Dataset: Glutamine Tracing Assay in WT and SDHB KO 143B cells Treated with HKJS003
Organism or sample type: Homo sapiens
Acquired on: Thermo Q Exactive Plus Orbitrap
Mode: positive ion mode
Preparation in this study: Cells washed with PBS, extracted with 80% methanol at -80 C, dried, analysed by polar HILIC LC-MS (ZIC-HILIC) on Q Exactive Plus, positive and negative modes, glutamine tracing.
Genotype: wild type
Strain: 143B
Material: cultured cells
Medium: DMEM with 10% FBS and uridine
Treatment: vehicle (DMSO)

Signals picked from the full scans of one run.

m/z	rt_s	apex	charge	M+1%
153.139	871	4.6e4	-	-
265.216	871	4.3e4	-	-
253.180	871	3.7e4	-	-
214.981	871	3.7e4	-	-
117.139	872	4.6e4	-	-
297.960	872	4.4e4	-	-
214.180	874	6.9e4	-	-
171.157	874	6.2e4	-	-
99.100	874	5.1e4	-	-
165.050	874	4.2e4	-	-
221.017	875	4.4e4	-	-
103.051	875	4.3e4	-	-
300.254	877	5.3e4	-	-
244.154	877	3.9e4	-	-
190.108	880	6.0e4	-	-
167.082	880	5.3e4	-	-
280.984	880	4.1e4	-	-
119.086	882	1.3e5	-	-
108.058	882	1.1e5	-	-
141.114	882	7.7e4	-	-
124.059	882	4.4e4	-	-
240.144	882	4.4e4	-	-
166.134	882	4.3e4	-	-
268.104	882	3.6e4	-	-
187.097	884	4.0e4	-	-
106.053	884	3.9e4	-	-
140.119	884	3.7e4	-	-
761.221	885	5.8e4	-	-
205.017	885	5.7e4	-	-
117.066	885	3.6e4	-	-
127.112	887	6.2e4	-	-
138.055	887	5.2e4	-	-
184.889	887	4.5e4	-	-
213.112	887	4.3e4	-	-
154.134	887	4.2e4	-	-
196.154	887	4.1e4	-	-
311.295	888	4.7e4	-	-
181.015	888	4.1e4	-	-
116.144	888	4.0e4	-	-
150.027	890	4.8e4	-	-
130.169	891	5.7e4	-	-
158.081	891	5.3e4	-	-
84.064	891	4.2e4	-	-
137.984	893	6.2e4	-	-
187.144	893	4.6e4	-	-
240.181	893	4.6e4	-	-
145.170	893	4.3e4	-	-
119.086	894	9.9e4	-	-
259.191	894	5.4e4	-	-
215.158	895	5.6e4	-	-
160.153	895	5.3e4	-	-
201.112	895	4.4e4	-	-
107.967	895	4.3e4	-	-
108.058	897	1.1e5	-	-
177.128	897	4.8e4	-	-
83.050	897	4.6e4	-	-
181.134	897	3.5e4	-	-
131.082	898	6.8e4	-	-
148.076	898	5.8e4	-	-
124.059	898	3.5e4	-	-
283.227	898	3.3e4	-	-
253.180	900	5.9e4	-	-
93.070	900	5.7e4	-	-
70.049	900	4.8e4	-	-
156.081	900	4.5e4	-	-
103.132	900	4.2e4	-	-
71.069	900	4.1e4	-	-
163.123	901	6.6e4	-	-
99.100	901	5.7e4	-	-
84.056	901	4.6e4	-	-
102.055	901	4.5e4	-	-
162.091	901	4.4e4	-	-
237.149	901	4.3e4	-	-
210.186	901	4.1e4	-	-
212.165	901	3.5e4	-	-
184.986	903	6.0e4	-	-
150.103	903	5.3e4	-	-
166.134	903	4.8e4	-	-
180.150	904	6.1e4	-	-
280.984	904	5.1e4	-	-
375.938	904	4.6e4	-	-
165.050	904	4.5e4	-	-
153.139	904	4.5e4	-	-
159.169	906	1.3e5	-	-
210.149	906	3.7e4	-	-
185.154	907	7.2e4	-	-
159.100	907	7.2e4	-	-
142.142	907	5.4e4	-	-
222.113	907	5.1e4	-	-
237.955	907	5.1e4	-	-
187.181	907	5.0e4	-	-
138.066	907	4.6e4	-	-
244.154	907	4.0e4	-	-
106.033	907	4.0e4	-	-
130.154	908	1.9e5	-	-
151.076	908	6.2e4	-	-
217.107	908	4.9e4	-	-
239.128	908	4.2e4	-	-
208.170	908	3.8e4	-	-
201.124	908	3.3e4	-	-
119.086	910	9.6e4	-	-
181.031	910	7.5e4	-	-
214.180	910	6.9e4	-	-
129.139	910	6.5e4	-	-
96.056	910	4.5e4	-	-
229.236	910	3.5e4	-	-
199.097	910	3.4e4	-	-
152.118	911	4.7e4	-	-
214.144	911	3.5e4	-	-
188.107	911	3.5e4	-	-
208.133	913	6.0e4	-	-
168.113	913	5.0e4	-	-
116.144	913	3.9e4	-	-
106.066	913	3.7e4	-	-
300.253	913	3.6e4	-	-
119.086	914	9.6e4	-	-
139.112	914	6.0e4	-	-
176.107	914	4.3e4	-	-
165.051	916	4.1e4	-	-
149.133	917	4.7e4	-	-
216.123	917	4.7e4	-	-
184.889	917	4.4e4	-	-
187.144	917	4.0e4	-	-
198.149	919	5.1e4	-	-
230.139	919	4.6e4	-	-
117.139	919	4.4e4	-	-
196.170	920	5.6e4	-	-
141.113	921	6.4e4	-	-
130.169	921	5.8e4	-	-
89.108	923	1.7e5	-	-
220.133	923	5.6e4	-	-
197.129	923	4.7e4	-	-
117.066	923	4.2e4	-	-
130.154	924	1.8e5	-	-
188.111	924	5.2e4	-	-
190.108	924	5.1e4	-	-
89.073	924	4.6e4	-	-
253.180	924	4.6e4	-	-
126.075	924	3.4e4	-	-
138.055	926	5.9e4	-	-
160.984	926	5.2e4	-	-
133.076	926	5.0e4	-	-
75.103	927	6.4e4	-	-
118.082	927	5.7e4	-	-
171.142	927	4.9e4	-	-
84.056	929	6.5e4	-	-
191.129	929	5.8e4	-	-
227.128	929	5.2e4	-	-
240.144	929	5.2e4	-	-
93.070	929	5.0e4	-	-
198.185	929	4.6e4	-	-
221.017	929	4.4e4	-	-
222.149	929	3.9e4	-	-
265.216	929	3.6e4	-	-
200.013	930	5.2e4	-	-
113.104	930	4.5e4	-	-
76.104	930	4.0e4	-	-
183.113	931	5.2e4	-	-
183.975	931	5.1e4	-	-
141.066	931	4.3e4	-	-
154.134	931	4.2e4	-	-
153.139	931	3.2e4	-	-
141.113	933	9.2e4	-	-
74.103	933	6.1e4	-	-
75.103	933	5.8e4	-	-
240.181	933	4.0e4	-	-
119.086	934	1.1e5	-	-
210.149	934	5.3e4	-	-
304.176	936	4.9e4	-	-
115.076	936	4.3e4	-	-
151.076	936	4.3e4	-	-
106.066	936	3.9e4	-	-
83.050	936	3.7e4	-	-
94.046	939	8.2e4	-	-
88.073	939	6.7e4	-	-
231.008	939	4.4e4	-	-
379.969	939	4.2e4	-	-
475.957	940	5.5e4	-	-
274.201	940	4.7e4	-	-
74.105	942	5.8e4	-	-
144.066	942	3.9e4	-	-
145.170	942	3.8e4	-	-
119.086	943	1.1e5	-	-
126.055	943	6.0e4	-	-
150.103	943	3.9e4	-	-
132.081	943	3.8e4	-	-
103.132	943	3.7e4	-	-
181.134	943	3.4e4	-	-
176.107	944	4.3e4	-	-
237.149	944	4.2e4	-	-
138.055	946	4.9e4	-	-
294.228	946	4.1e4	-	-
111.044	947	4.6e4	-	-
162.091	949	5.4e4	-	-
140.144	949	4.5e4	-	-
133.101	950	5.6e4	-	-
165.071	950	4.8e4	-	-
197.129	950	4.8e4	-	-
213.112	950	4.8e4	-	-
119.086	952	1.2e5	-	-
178.086	952	6.5e4	-	-
283.227	952	5.0e4	-	-
280.984	952	4.7e4	-	-
165.048	952	4.1e4	-	-
148.112	952	3.9e4	-	-
171.142	953	5.0e4	-	-
115.076	953	4.9e4	-	-
117.066	955	4.1e4	-	-
144.066	955	3.8e4	-	-
106.087	956	5.9e4	-	-
91.030	956	5.4e4	-	-
259.191	956	5.4e4	-	-
198.113	956	4.6e4	-	-
244.155	956	3.8e4	-	-
241.155	957	6.7e4	-	-
157.994	957	5.1e4	-	-
160.153	957	4.9e4	-	-
138.128	957	4.2e4	-	-
151.076	959	5.2e4	-	-
216.123	959	5.0e4	-	-
156.081	959	4.5e4	-	-
229.144	959	4.4e4	-	-
212.165	959	3.8e4	-	-
152.118	960	5.2e4	-	-
375.938	960	4.9e4	-	-
155.082	960	4.6e4	-	-
94.046	962	5.3e4	-	-
168.077	962	5.2e4	-	-
214.144	962	4.0e4	-	-
119.086	963	9.9e4	-	-
191.129	963	4.7e4	-	-
98.080	963	3.9e4	-	-
222.149	965	4.5e4	-	-
283.227	965	3.8e4	-	-
106.033	966	4.9e4	-	-
162.092	968	5.0e4	-	-
280.984	968	4.6e4	-	-
135.102	968	4.1e4	-	-
144.077	968	3.8e4	-	-
217.107	969	5.0e4	-	-
166.134	969	5.0e4	-	-
124.059	969	4.7e4	-	-
229.236	969	3.5e4	-	-
133.101	970	5.2e4	-	-
169.086	972	5.1e4	-	-
179.143	972	4.8e4	-	-
171.993	972	4.7e4	-	-
165.128	972	4.5e4	-	-
130.154	973	1.8e5	-	-
108.058	973	1.4e5	-	-
165.049	973	4.8e4	-	-
130.168	973	4.2e4	-	-
215.158	973	3.9e4	-	-
198.113	973	3.6e4	-	-
139.050	975	4.3e4	-	-
237.149	975	4.0e4	-	-
84.064	975	3.8e4	-	-
161.096	975	3.6e4	-	-
242.175	975	3.6e4	-	-
144.066	979	3.9e4	-	-
222.112	981	5.2e4	-	-
239.128	981	4.5e4	-	-
